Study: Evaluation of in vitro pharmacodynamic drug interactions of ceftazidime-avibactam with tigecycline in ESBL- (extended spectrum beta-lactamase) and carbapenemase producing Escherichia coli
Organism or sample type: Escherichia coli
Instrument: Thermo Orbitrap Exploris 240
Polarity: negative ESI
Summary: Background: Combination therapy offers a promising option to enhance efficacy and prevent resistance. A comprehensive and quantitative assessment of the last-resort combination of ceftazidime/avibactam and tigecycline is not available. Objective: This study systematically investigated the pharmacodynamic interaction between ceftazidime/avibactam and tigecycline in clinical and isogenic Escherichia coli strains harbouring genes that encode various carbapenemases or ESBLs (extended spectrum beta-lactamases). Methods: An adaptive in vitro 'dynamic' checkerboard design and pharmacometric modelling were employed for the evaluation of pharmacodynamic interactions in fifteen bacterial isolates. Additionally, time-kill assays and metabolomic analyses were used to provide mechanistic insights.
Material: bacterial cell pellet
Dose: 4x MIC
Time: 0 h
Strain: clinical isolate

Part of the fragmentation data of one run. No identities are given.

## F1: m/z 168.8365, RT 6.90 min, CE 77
#Product m/z	norm. int. %
46.8399	5
48.8619	6
52.4592	5
64.4233	5
65.0095	5
70.9113	6
168.8364	100

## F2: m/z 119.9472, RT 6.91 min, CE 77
#Product m/z	norm. int. %
61.9884	100
87.9044	7
93.0301	7

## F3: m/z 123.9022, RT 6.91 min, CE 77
#Product m/z	norm. int. %
52.0249	10
78.9337	11
110.9485	8
123.9025	100

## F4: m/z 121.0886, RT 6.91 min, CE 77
#Product m/z	norm. int. %
121.0658	1
121.0887	100
121.1120	1
121.1252	1

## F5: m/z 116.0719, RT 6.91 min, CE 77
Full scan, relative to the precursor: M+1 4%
#Product m/z	norm. int. %
116.0261	1
116.0719	100
116.1059	1

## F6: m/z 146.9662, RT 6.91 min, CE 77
#Product m/z	norm. int. %
45.9936	3
61.9885	100

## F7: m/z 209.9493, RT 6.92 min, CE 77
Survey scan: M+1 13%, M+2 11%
#Product m/z	norm. int. %
52.3586	5
56.0709	7
61.9885	100
86.3344	5
88.4773	6
100.4788	6
111.2144	6
130.3889	6
196.5146	5
209.9492	11

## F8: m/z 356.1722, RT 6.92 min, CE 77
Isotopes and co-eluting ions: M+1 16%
#Product m/z	norm. int. %
54.4371	88
71.2227	81
144.2069	90
197.5355	92
273.5838	99
273.9915	100
301.8823	92

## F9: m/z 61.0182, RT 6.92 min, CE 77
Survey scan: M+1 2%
#Product m/z	norm. int. %
61.0182	100

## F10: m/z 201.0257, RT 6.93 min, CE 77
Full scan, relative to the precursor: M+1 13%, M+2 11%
#Product m/z	norm. int. %
59.0139	100
94.0431	3
157.0358	6
201.0258	5

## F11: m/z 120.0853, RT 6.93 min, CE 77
#Product m/z	norm. int. %
41.6073	3
48.4955	3
52.4436	3
61.9884	42
73.3808	3
89.4473	3
120.0855	100

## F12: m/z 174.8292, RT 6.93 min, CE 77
#Product m/z	norm. int. %
51.2505	8
70.5997	10
79.3813	9
171.7873	9
174.8283	100

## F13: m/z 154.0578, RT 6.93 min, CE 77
#Product m/z	norm. int. %
46.0449	4
47.9995	100
53.0256	3
61.0365	4
70.0325	4
90.0438	4

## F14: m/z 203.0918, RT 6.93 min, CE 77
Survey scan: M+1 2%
#Product m/z	norm. int. %
59.0139	39
121.0886	100
159.1944	6
180.0108	7

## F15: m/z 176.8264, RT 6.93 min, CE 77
#Product m/z	norm. int. %
41.4830	31
176.8259	100

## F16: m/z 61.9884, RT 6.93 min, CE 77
#Product m/z	norm. int. %
45.9935	7
61.9885	100

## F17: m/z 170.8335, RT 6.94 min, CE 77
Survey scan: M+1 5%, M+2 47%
#Product m/z	norm. int. %
71.1693	3
101.8223	3
127.0771	5
170.8336	100

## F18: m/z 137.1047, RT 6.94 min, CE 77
#Product m/z	norm. int. %
93.0343	3
99.9260	15
105.1203	3
137.1048	100

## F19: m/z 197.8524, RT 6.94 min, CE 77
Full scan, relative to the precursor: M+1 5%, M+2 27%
#Product m/z	norm. int. %
46.1887	7
60.4228	8
61.9886	100
76.8217	7
78.5843	7
87.4063	9
98.4085	8
116.0722	24
190.1698	7

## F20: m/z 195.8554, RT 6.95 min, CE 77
#Product m/z	norm. int. %
51.5652	9
51.8453	9
59.2562	9
61.9884	100
76.3297	10
88.1319	8
94.5487	9
116.6408	10
130.9350	9
168.5826	11
177.8953	14

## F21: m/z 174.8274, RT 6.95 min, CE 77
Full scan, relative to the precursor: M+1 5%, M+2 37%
#Product m/z	norm. int. %
48.6436	13
73.1785	10
84.3076	11
90.6995	10
97.0596	11
138.3986	11
174.8285	100

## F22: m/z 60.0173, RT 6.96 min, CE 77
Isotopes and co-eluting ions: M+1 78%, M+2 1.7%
#Product m/z	norm. int. %
59.0140	1
60.0173	100

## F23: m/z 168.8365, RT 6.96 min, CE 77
#Product m/z	norm. int. %
54.8964	6
56.5613	6
74.7683	6
142.7321	5
161.1000	6
161.6130	6
168.8365	100

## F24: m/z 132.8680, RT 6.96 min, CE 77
#Product m/z	norm. int. %
67.5416	2
72.6315	2
79.8614	2
86.3582	3
93.2937	3
132.8682	100

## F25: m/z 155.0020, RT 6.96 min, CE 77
#Product m/z	norm. int. %
60.5918	93
62.1867	100
67.1225	97

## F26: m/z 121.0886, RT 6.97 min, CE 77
#Product m/z	norm. int. %
121.0587	1
121.0657	1
121.0888	100
121.1253	1

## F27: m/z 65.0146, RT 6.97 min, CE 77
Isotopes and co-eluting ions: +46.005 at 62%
#Product m/z	norm. int. %
47.5394	5
65.0146	100

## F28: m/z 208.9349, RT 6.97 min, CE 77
#Product m/z	norm. int. %
58.8145	100
64.8323	88
157.4821	89

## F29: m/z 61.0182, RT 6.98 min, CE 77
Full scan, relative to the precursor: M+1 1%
#Product m/z	norm. int. %
61.0182	100

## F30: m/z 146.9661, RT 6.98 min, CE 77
#Product m/z	norm. int. %
45.9935	5
61.9885	100

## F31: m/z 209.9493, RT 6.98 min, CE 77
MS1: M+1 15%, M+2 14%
#Product m/z	norm. int. %
47.0479	5
61.9885	100
66.0412	6
121.8876	6
209.9492	11

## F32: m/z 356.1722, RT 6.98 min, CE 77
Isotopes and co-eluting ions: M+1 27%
#Product m/z	norm. int. %
56.2226	99
58.3907	98
61.9887	85
64.7580	78
82.8565	91
87.7080	100
98.7456	86
123.2103	78
183.4950	86

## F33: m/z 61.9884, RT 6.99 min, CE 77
#Product m/z	norm. int. %
45.9935	7
61.9885	100

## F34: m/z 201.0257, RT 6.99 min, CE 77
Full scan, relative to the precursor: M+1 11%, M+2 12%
#Product m/z	norm. int. %
59.0139	100
66.0857	3
97.1263	3
157.0367	5
201.0253	6

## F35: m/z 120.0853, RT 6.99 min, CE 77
#Product m/z	norm. int. %
61.9885	47
102.9212	4
120.0854	100

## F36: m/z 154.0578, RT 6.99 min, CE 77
#Product m/z	norm. int. %
47.9995	100
70.3678	5
104.6059	6
142.8970	5

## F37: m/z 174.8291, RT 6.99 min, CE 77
#Product m/z	norm. int. %
44.2976	9
66.4538	8
71.9256	8
92.2243	9
103.8715	10
174.8289	100

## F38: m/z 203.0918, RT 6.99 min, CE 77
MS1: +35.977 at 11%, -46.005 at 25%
#Product m/z	norm. int. %
59.0140	58
87.8556	11
102.6418	11
102.9032	12
121.0887	100

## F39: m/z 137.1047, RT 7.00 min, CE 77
#Product m/z	norm. int. %
99.9261	6
137.1048	100

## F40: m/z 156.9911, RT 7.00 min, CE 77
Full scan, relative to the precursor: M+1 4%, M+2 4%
#Product m/z	norm. int. %
59.0140	100
69.0089	8

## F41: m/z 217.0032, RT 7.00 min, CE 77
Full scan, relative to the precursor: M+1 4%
#Product m/z	norm. int. %
59.0139	100
103.9159	6
174.9928	32
217.0022	12

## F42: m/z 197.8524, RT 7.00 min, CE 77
#Product m/z	norm. int. %
57.4205	10
58.1742	10
61.8533	9
61.9884	100
68.0561	9
69.3558	9
82.8196	10
91.7095	10
94.6468	10
98.7226	10
116.0719	24

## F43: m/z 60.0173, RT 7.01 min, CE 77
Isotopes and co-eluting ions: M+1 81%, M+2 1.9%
#Product m/z	norm. int. %
60.0173	100

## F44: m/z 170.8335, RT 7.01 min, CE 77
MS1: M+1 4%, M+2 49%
#Product m/z	norm. int. %
113.8557	4
127.0767	100
170.8335	89

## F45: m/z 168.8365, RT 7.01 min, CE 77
#Product m/z	norm. int. %
40.5214	4
50.3418	5
61.0318	4
79.6647	4
96.7182	4
115.3449	4
168.8367	100

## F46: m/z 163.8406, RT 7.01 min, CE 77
#Product m/z	norm. int. %
42.8902	21
63.7912	20
83.1334	22
119.8467	24
163.8403	100

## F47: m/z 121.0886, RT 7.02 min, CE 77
#Product m/z	norm. int. %
121.0299	1
121.0887	100
121.1121	1
121.1246	1

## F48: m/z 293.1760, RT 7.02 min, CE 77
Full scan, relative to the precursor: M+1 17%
#Product m/z	norm. int. %
71.0137	7
75.9863	4
113.1416	4
145.1549	4
192.1163	9
220.1473	48
221.1548	100
236.1055	78
237.9160	4
274.8817	6

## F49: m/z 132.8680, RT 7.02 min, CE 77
#Product m/z	norm. int. %
95.0362	2
132.8681	100

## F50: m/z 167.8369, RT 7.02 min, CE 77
#Product m/z	norm. int. %
45.5991	16
64.6942	17
121.1753	18
132.8679	100
166.1992	19
167.8359	21

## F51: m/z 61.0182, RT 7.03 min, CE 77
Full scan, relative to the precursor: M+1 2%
#Product m/z	norm. int. %
61.0182	100

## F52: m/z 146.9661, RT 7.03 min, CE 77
#Product m/z	norm. int. %
45.9936	4
61.9885	100

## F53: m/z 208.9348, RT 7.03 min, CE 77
#Product m/z	norm. int. %
50.3253	75
57.9892	69
86.6455	79
112.0062	100
135.1845	78

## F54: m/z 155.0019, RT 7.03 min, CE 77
#Product m/z	norm. int. %
66.0368	90
129.9672	88
146.9562	100

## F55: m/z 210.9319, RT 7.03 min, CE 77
#Product m/z	norm. int. %
47.8920	35
61.9884	100
70.2566	27
72.4218	31
75.5560	33
83.8168	35
85.5445	28
153.5325	34
156.8545	31

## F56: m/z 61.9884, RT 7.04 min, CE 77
#Product m/z	norm. int. %
45.9935	6
61.9885	100

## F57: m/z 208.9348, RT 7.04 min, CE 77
#Product m/z	norm. int. %
61.9885	100
117.6048	6
165.4284	5
198.8240	5

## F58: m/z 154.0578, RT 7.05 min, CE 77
#Product m/z	norm. int. %
47.9995	100
61.4227	4
61.7117	4
62.2343	4
69.7709	4
73.2035	5
88.3486	4
151.3636	5

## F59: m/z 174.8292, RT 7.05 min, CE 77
#Product m/z	norm. int. %
77.3073	8
142.1514	10
174.8289	100

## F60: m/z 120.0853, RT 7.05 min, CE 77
#Product m/z	norm. int. %
46.9024	7
60.0631	7
61.9885	100
117.0192	8
120.0855	90

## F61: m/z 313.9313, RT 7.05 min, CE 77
#Product m/z	norm. int. %
61.9887	100
78.1065	77
140.1625	75
180.9467	69

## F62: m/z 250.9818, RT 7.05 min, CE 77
#Product m/z	norm. int. %
93.9709	83
94.0277	85
123.1467	90
146.9088	100

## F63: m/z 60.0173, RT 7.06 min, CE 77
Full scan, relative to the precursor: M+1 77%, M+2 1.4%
#Product m/z	norm. int. %
60.0173	100

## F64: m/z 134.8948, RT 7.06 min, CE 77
#Product m/z	norm. int. %
99.9258	14
134.8949	100

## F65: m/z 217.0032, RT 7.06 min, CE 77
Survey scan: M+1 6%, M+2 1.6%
#Product m/z	norm. int. %
59.0139	100
73.0223	2
101.0791	2
174.9927	26
217.0041	9

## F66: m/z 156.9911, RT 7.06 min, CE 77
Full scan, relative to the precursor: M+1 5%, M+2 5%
#Product m/z	norm. int. %
59.0139	100
112.9228	8
120.1351	5

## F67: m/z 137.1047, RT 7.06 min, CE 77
#Product m/z	norm. int. %
94.9806	4
99.9257	5
137.1047	100

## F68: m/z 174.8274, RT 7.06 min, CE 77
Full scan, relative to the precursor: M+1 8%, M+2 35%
#Product m/z	norm. int. %
40.9783	5
43.1732	4
44.9698	6
70.2615	4
74.1579	5
77.5240	4
86.6764	5
169.5358	5
174.8287	100

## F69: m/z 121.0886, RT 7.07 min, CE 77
#Product m/z	norm. int. %
121.0297	1
121.0887	100
121.1252	1

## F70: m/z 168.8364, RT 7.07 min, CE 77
#Product m/z	norm. int. %
40.8166	2
42.1486	2
57.9480	2
60.4798	2
85.9044	2
127.7442	2
168.8365	100

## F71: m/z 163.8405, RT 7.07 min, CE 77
#Product m/z	norm. int. %
115.2732	22
163.8409	100

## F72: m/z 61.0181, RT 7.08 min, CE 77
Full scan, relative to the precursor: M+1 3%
#Product m/z	norm. int. %
61.0182	100

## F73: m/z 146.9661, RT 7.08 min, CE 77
#Product m/z	norm. int. %
45.9936	4
61.9885	100

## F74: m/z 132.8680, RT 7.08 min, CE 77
#Product m/z	norm. int. %
76.0072	3
132.8681	100
